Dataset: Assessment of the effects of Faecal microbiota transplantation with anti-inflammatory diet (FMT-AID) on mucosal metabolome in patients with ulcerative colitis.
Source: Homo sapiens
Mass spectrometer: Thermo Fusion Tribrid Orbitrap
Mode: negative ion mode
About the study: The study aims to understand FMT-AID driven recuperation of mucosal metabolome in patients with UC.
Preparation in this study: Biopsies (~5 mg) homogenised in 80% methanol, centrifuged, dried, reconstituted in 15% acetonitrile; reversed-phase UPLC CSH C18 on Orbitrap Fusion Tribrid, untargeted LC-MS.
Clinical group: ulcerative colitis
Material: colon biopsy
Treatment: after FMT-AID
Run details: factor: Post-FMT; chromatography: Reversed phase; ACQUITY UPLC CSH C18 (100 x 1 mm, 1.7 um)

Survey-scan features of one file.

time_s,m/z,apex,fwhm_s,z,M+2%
263,143.0349,2.0e4,434,-,-
263,329.1827,1.6e4,9,-,-
263,354.1055,1.2e4,12,-,-
263,177.0402,1.0e4,47,-,-
265,308.9941,1.9e5,10,1,-
265,428.0676,1.7e5,9,1,-
265,310.0019,1.6e5,10,1,29
265,277.0862,1.6e5,9,-,-
265,300.0464,1.3e5,9,1,-
265,593.1470,1.2e5,7,-,-
265,147.0449,7.7e4,9,-,-
265,351.0051,4.4e4,10,-,-
265,249.0491,3.5e4,9,-,-
265,368.0340,3.4e4,10,-,-
265,265.0042,3.1e4,10,-,-
265,480.0295,2.9e4,7,-,-
265,248.0329,2.9e4,7,-,-
265,358.9765,2.8e4,12,-,-
265,263.9967,2.6e4,7,-,-
265,433.0714,2.6e4,7,-,-
265,479.1894,2.4e4,7,-,-
265,497.0634,2.1e4,7,-,-
265,496.0551,2.1e4,7,-,-
265,298.9653,1.8e4,10,-,-
265,360.9562,1.8e4,10,-,-
265,260.0595,1.6e4,7,-,-
265,318.1491,1.5e4,7,-,-
265,346.0395,1.2e4,7,-,-
265,308.0066,1.2e4,7,-,-
265,436.0214,1.1e4,7,-,-
266,294.0296,1.3e5,9,-,-
266,161.0818,1.0e5,7,-,-
266,354.9996,9.4e4,10,1,-
266,246.9941,7.9e4,10,-,-
266,245.1143,6.7e4,7,-,-
266,431.0758,6.5e4,9,-,-
266,217.1193,5.5e4,16,-,-
266,278.0520,4.2e4,10,-,-
266,542.0607,3.5e4,7,-,-
266,404.9822,3.3e4,12,-,-
266,362.0172,3.3e4,10,-,-
266,422.9871,3.1e4,10,-,-
266,180.0664,3.1e4,9,-,-
266,299.9731,3.0e4,10,-,-
266,536.2114,3.0e4,9,-,-
266,418.0389,2.6e4,10,-,-
266,222.0302,2.1e4,7,-,-
266,434.1717,2.0e4,7,-,-
266,313.9979,1.6e4,10,-,-
266,319.0154,1.5e4,9,-,-
266,126.0195,1.3e4,114,-,-
266,170.0457,1.2e4,110,-,-
266,270.1461,1.2e4,9,-,-
266,113.0607,1.1e4,78,-,-
266,305.9772,1.1e4,7,-,-
266,124.0403,1.0e4,40,-,-
268,377.9897,3.0e4,12,-,-
268,376.9817,2.6e4,12,-,-
268,351.0562,1.7e4,9,-,-
268,85.0293,1.4e4,24,-,-
268,379.9898,1.3e4,10,-,-
268,472.9698,1.2e4,14,-,-
268,244.1304,1.1e4,16,-,-
268,490.9750,1.1e4,7,-,-
270,548.1044,2.2e5,9,1,-
270,392.1203,1.5e5,36,1,-
270,418.1949,4.5e4,10,-,-
270,446.1422,4.4e4,10,-,-
270,616.0915,2.1e4,14,-,-
270,383.2419,1.4e4,7,-,-
270,155.0348,1.2e4,24,-,-
270,95.0250,1.1e4,124,-,-
271,274.0935,1.2e5,9,-,-
271,300.1819,7.8e4,7,-,-
271,123.0087,5.4e4,348,-,-
271,376.1188,4.8e4,9,-,-
271,194.0670,4.5e4,335,-,-
271,436.1402,2.2e4,9,-,-
271,696.2606,1.9e4,12,-,-
271,213.1243,1.4e4,19,-,-
271,460.1079,1.3e4,42,-,-
271,201.1131,1.2e4,35,-,-
273,149.0647,1.2e4,76,-,-
275,302.1183,2.7e4,10,-,-
275,169.0869,1.4e4,110,-,-
275,157.8722,1.2e4,9,-,-
275,145.0869,1.2e4,93,-,-
275,139.0148,1.1e4,69,-,-
277,437.5830,9.0e4,9,2,-
277,584.3057,3.8e4,7,-,-
277,402.1998,3.4e4,10,-,-
277,301.1520,2.0e4,10,-,-
277,519.0843,1.2e4,31,-,-
277,219.0775,1.1e4,9,-,-
278,159.0662,7.3e4,19,-,-
278,497.1025,5.7e4,35,-,-
278,278.1148,2.4e4,9,-,-
278,258.1462,1.9e4,10,-,-
278,89.0254,1.5e4,33,-,-
278,564.2800,1.4e4,7,-,-
280,201.1244,5.5e4,14,-,-
280,626.2438,5.4e4,7,1,-
280,366.1310,4.5e4,7,-,-
280,414.2727,3.6e4,10,-,-
280,445.5806,2.7e4,16,-,-
280,648.2261,1.1e4,7,-,-
282,287.0887,9.1e4,7,-,-
282,192.0335,7.6e4,21,-,-
282,304.0789,5.9e4,7,-,-
282,241.0831,4.5e4,7,-,-
282,277.0599,3.5e4,7,-,-
282,440.2884,2.8e4,9,-,-
282,293.1146,2.7e4,9,-,-
282,328.0456,1.8e4,36,-,-
282,426.0695,1.7e4,19,-,-
282,99.0450,1.3e4,74,-,-
282,245.1144,1.3e4,7,-,-
284,148.0614,2.2e5,409,-,-
284,187.1088,1.5e5,16,-,-
284,447.1925,4.3e4,9,-,-
284,447.2103,3.9e4,17,-,-
284,255.0964,2.1e4,12,-,-
284,752.3600,1.7e4,7,-,-
284,436.1731,1.5e4,9,-,-
284,246.0985,1.4e4,10,-,-
284,178.8804,1.4e4,36,-,-
284,561.1695,1.2e4,26,-,-
285,489.2322,6.2e4,9,-,-
285,190.0179,3.1e4,38,-,-
285,326.1250,2.9e4,33,-,-
285,207.0511,2.7e4,464,-,-
285,112.0403,1.7e4,61,-,-
285,158.0457,1.2e4,40,-,-
285,141.0191,1.1e4,56,-,-
287,120.0665,3.5e4,284,-,-
287,262.0393,3.4e4,12,-,-
287,88.0039,3.3e4,391,-,-
287,231.1352,3.2e4,14,-,-
287,253.8096,2.4e4,95,-,-
287,157.8721,1.5e4,17,-,-
287,105.0190,1.3e4,10,-,-
287,219.9314,1.1e4,85,-,-
289,809.3816,7.2e4,7,1,-
289,448.1845,2.5e4,7,-,-
289,279.1353,1.9e4,10,-,-
289,278.8287,1.8e4,45,-,-
289,498.1060,1.2e4,26,-,-
289,156.0301,1.2e4,74,-,-
289,290.8542,1.1e4,43,-,-
291,225.0882,1.6e5,9,-,-
291,321.0498,3.3e4,55,-,-
291,205.9357,2.0e4,36,-,-
291,91.0048,1.8e4,42,-,-
291,293.0759,1.6e4,7,-,-
291,199.8050,1.6e4,41,-,-
291,280.8257,1.1e4,33,-,-
291,142.9532,1.1e4,35,-,-
292,221.0932,2.0e4,9,-,-
292,235.1090,1.2e4,7,-,-
294,595.1431,2.0e5,12,1,-
294,309.1096,1.2e5,7,-,-
294,278.1071,1.0e5,7,-,-
294,267.0738,9.6e4,7,-,-
294,531.3157,9.4e4,9,1,-
294,259.1302,7.7e4,12,-,-
294,334.1413,4.2e4,10,-,-
294,142.9138,4.1e4,45,-,-
294,663.1309,1.8e4,12,-,-
294,187.0612,1.8e4,17,-,-
294,444.2471,1.3e4,7,-,-
296,281.0782,1.3e5,21,1,-
296,244.0287,7.5e4,34,-,-
296,186.9037,5.0e4,45,-,-
296,374.1575,3.8e4,7,-,-
296,227.1038,2.1e4,7,-,-
296,236.8863,1.1e4,35,-,-
297,236.0790,1.1e5,7,-,-
297,513.3415,8.1e4,9,1,-
297,345.1784,7.0e4,10,-,-
297,300.1820,5.2e4,7,-,-
297,245.1145,4.9e4,9,-,-
297,368.1696,3.0e4,7,-,-
297,429.1103,2.7e4,7,-,-
297,445.1049,2.4e4,7,-,-
297,176.8748,2.4e4,42,-,-
297,156.0665,2.3e4,307,-,-
297,612.1414,2.0e4,19,-,-
297,199.8995,1.3e4,145,-,-
297,219.0777,1.2e4,10,-,-
297,204.9424,1.1e4,67,-,-
299,598.3582,2.6e4,7,-,-
299,303.0602,2.5e4,19,-,-
299,157.8723,1.6e4,14,-,-
299,183.8483,1.5e4,38,-,-
299,208.9342,1.0e4,38,-,-
301,277.1198,4.4e4,12,-,-
301,404.0160,3.8e4,7,-,-
301,530.2744,3.0e4,9,-,-
301,464.2510,2.8e4,7,-,-
301,449.1799,2.3e4,7,-,-
301,481.2413,1.9e4,7,-,-
301,364.1522,1.7e4,7,-,-
301,105.0193,1.2e4,66,-,-
301,153.0193,1.1e4,31,-,-
303,286.0912,1.2e5,7,-,-
303,281.0994,6.1e4,7,-,-
303,318.0291,5.8e4,7,-,-
303,473.2374,4.5e4,9,-,-
303,420.1454,4.5e4,9,-,-
303,564.2072,4.0e4,5,-,-
303,440.2635,3.0e4,9,-,-
303,469.2424,2.3e4,7,-,-
303,412.2211,1.8e4,7,-,-
303,658.9873,1.0e4,57,-,-
304,611.1377,8.1e4,23,-,-
304,708.3225,2.5e4,7,-,-
304,207.0874,2.4e4,7,-,-
304,88.0403,1.9e4,10,-,-
304,309.8704,1.5e4,150,-,-
306,227.1403,1.0e5,14,1,-
306,234.0635,7.9e4,9,-,-
306,204.1242,5.6e4,7,-,-
306,387.2256,5.0e4,9,-,-
306,625.3694,2.3e4,7,-,-
306,602.3531,2.0e4,9,-,-
306,307.8564,1.8e4,160,-,-
306,417.1246,1.7e4,7,-,-
306,157.8723,1.4e4,15,-,-
306,295.1279,1.4e4,12,-,-
308,344.0406,1.5e5,62,1,-
308,142.9961,2.2e4,147,-,-
308,371.1943,1.8e4,10,-,-
308,366.0226,1.3e4,62,-,-
308,233.9470,1.1e4,54,-,-
310,241.8827,4.0e4,154,-,-
310,291.8654,1.5e4,157,-,-
310,306.1021,1.4e4,15,-,-
310,420.8418,1.3e4,52,-,-
310,416.2158,1.2e4,7,-,-
310,182.8967,1.1e4,26,-,-
311,727.4013,7.6e4,9,1,-
311,657.3230,4.7e4,9,-,-
311,489.1848,2.3e4,7,-,-
311,449.5888,2.1e4,26,-,-
311,288.1569,2.0e4,14,-,-
311,208.9346,1.1e4,57,-,-
313,251.1040,7.7e4,12,-,-
313,451.2088,3.6e4,8,-,-
313,513.1972,2.9e4,12,-,-
313,406.1628,2.2e4,7,-,-
313,468.1435,1.7e4,7,-,-
313,478.2275,1.7e4,7,-,-
315,253.1197,1.0e5,8,-,-
315,483.2195,7.6e4,8,-,-
315,197.9024,3.5e4,152,-,-
315,143.9327,3.2e4,143,-,-
315,337.0448,3.1e4,59,-,-
315,640.1036,3.1e4,24,-,-
315,269.1147,3.1e4,7,-,-
315,786.4136,2.5e4,7,-,-
315,392.1582,1.9e4,12,-,-
315,278.1150,1.7e4,12,-,-
315,593.2686,1.2e4,7,-,-
317,189.0769,1.0e5,7,-,-
317,197.0585,2.5e4,76,-,-
317,456.1932,2.0e4,7,-,-
317,143.9351,1.6e4,171,-,-
317,562.2280,1.3e4,10,-,-
317,322.1414,1.3e4,12,-,-
317,162.9337,1.3e4,117,-,-
317,535.0382,1.2e4,188,-,-
317,421.1737,1.2e4,7,-,-
317,204.0303,1.2e4,8,-,-
318,261.8513,3.4e4,174,-,-
318,146.9233,3.2e4,67,-,-
318,744.4280,3.1e4,8,1,-
318,373.1736,2.0e4,10,-,-
318,361.1559,1.6e4,8,-,-
318,259.8165,1.5e4,48,-,-
318,276.0915,1.4e4,29,-,-
318,154.0508,1.4e4,93,-,-
320,619.2496,3.4e4,7,-,-
320,488.1718,2.9e4,26,-,-
320,346.1626,2.8e4,10,-,-
320,335.1367,2.3e4,17,-,-
320,222.9503,1.5e4,34,-,-
320,365.8839,1.3e4,119,-,-
320,304.9142,1.1e4,24,-,-
320,365.1471,1.1e4,12,-,-
320,238.9371,1.1e4,24,-,-
322,221.0933,1.7e5,12,1,-
322,482.2170,6.9e4,7,-,-
322,236.9297,3.3e4,169,-,-
322,289.0811,2.8e4,10,-,-
322,205.9359,2.0e4,47,-,-
322,315.1679,1.8e4,10,-,-
322,439.2205,1.7e4,7,-,-
322,560.2699,1.7e4,8,-,-
322,422.1691,1.3e4,19,-,-
322,183.0663,1.3e4,7,-,-
322,627.1217,1.2e4,12,-,-
322,214.0487,1.1e4,53,-,-
323,364.1537,1.0e5,7,-,-
323,176.0387,1.0e5,12,-,-
323,458.2267,1.8e4,7,-,-
323,195.0318,1.1e4,22,-,-
325,185.0432,1.2e5,7,-,-
325,199.9783,1.1e5,9,-,-
325,128.9594,6.2e4,282,-,-
325,202.0334,5.0e4,7,-,-
325,229.1560,4.1e4,12,-,-
325,92.9279,2.9e4,154,-,-
325,124.0073,2.4e4,15,-,-
325,261.9786,2.1e4,9,-,-
325,175.0144,1.9e4,7,-,-
325,403.1843,1.5e4,10,-,-
325,598.3335,1.4e4,7,-,-
325,299.0542,1.4e4,60,-,-
327,235.1090,3.4e4,12,-,-
327,379.1761,3.3e4,10,-,-
327,612.3489,3.2e4,9,-,-
327,316.1519,2.9e4,14,-,-
327,245.1147,2.7e4,12,-,-
327,389.2049,1.8e4,9,-,-
327,332.1469,1.1e4,7,-,-
328,339.0579,1.6e5,9,1,-
328,394.0111,7.3e4,9,-,-
328,348.0056,7.2e4,9,-,-
328,333.0412,6.5e4,9,-,-
328,261.0416,6.5e4,9,-,-
328,406.1951,5.1e4,10,-,-
328,349.0137,4.6e4,9,-,-
328,461.9989,3.5e4,9,-,-
328,407.0456,3.3e4,9,-,-
328,351.0138,3.1e4,9,-,-
328,287.0443,3.0e4,9,-,-
328,317.0634,2.4e4,9,-,-
328,401.0287,2.4e4,7,-,-
328,443.9939,2.2e4,9,-,-
328,263.0386,2.2e4,7,-,-
328,343.1992,2.0e4,9,-,-
328,226.9964,2.0e4,216,-,-
328,293.0524,1.8e4,7,-,-
328,417.0013,1.7e4,7,-,-
328,158.9410,1.2e4,164,-,-
328,138.9875,1.1e4,145,-,-
328,172.9579,1.1e4,10,-,-
330,450.0888,5.0e4,14,-,-
330,393.1787,4.0e4,9,-,-
330,329.0291,3.1e4,9,-,-
330,251.1139,2.8e4,5,-,-
330,265.1197,2.2e4,9,-,-
330,395.1580,1.4e4,7,-,-
330,306.0292,1.2e4,95,-,-
332,583.3611,5.8e4,7,-,-
332,298.1412,3.8e4,7,-,-
332,602.2804,3.1e4,7,-,-
332,256.0764,3.0e4,7,-,-
332,116.9311,2.6e4,9,-,-
332,272.1620,1.7e4,10,-,-
332,423.0024,1.1e4,33,-,-
334,464.2157,1.2e5,9,1,-
334,326.0473,4.5e4,9,-,-
334,673.0805,4.4e4,60,1,-
334,142.9248,1.5e4,154,-,-
334,608.0807,1.4e4,176,-,-
335,541.3000,1.8e5,9,1,-
335,468.3199,6.3e4,10,1,-
335,513.3414,5.8e4,10,1,-
335,829.4809,2.1e4,9,-,-
335,295.1279,1.7e4,17,-,-
335,328.1882,1.7e4,10,-,-
335,293.0604,1.5e4,9,-,-
335,513.2688,1.2e4,7,-,-
337,227.1402,1.2e5,17,1,-
337,400.1982,1.1e5,9,1,-
337,345.0531,4.0e4,10,-,-
337,199.0877,3.2e4,10,-,-
337,732.2896,2.5e4,7,-,-
337,293.1147,2.5e4,10,-,-
337,399.2367,1.9e4,7,-,-
337,393.1421,1.9e4,9,-,-
337,307.0761,1.8e4,9,-,-
337,572.2697,1.8e4,9,-,-
337,115.9228,1.5e4,38,-,-
337,378.1635,1.5e4,9,-,-
337,416.2157,1.5e4,10,-,-
337,387.1892,1.3e4,41,-,-
337,609.2876,1.2e4,7,-,-
337,462.0678,1.2e4,45,-,-
337,293.1511,1.2e4,19,-,-
337,164.8954,1.1e4,181,-,-
339,497.1897,1.7e5,9,1,-
339,257.9845,7.6e4,7,-,-
339,230.9654,5.5e4,7,-,-
339,291.0448,5.3e4,17,-,-
339,330.1675,1.8e4,21,-,-
341,227.1038,6.3e4,9,-,-
341,302.1361,5.0e4,9,-,-
341,279.0989,3.9e4,7,-,-
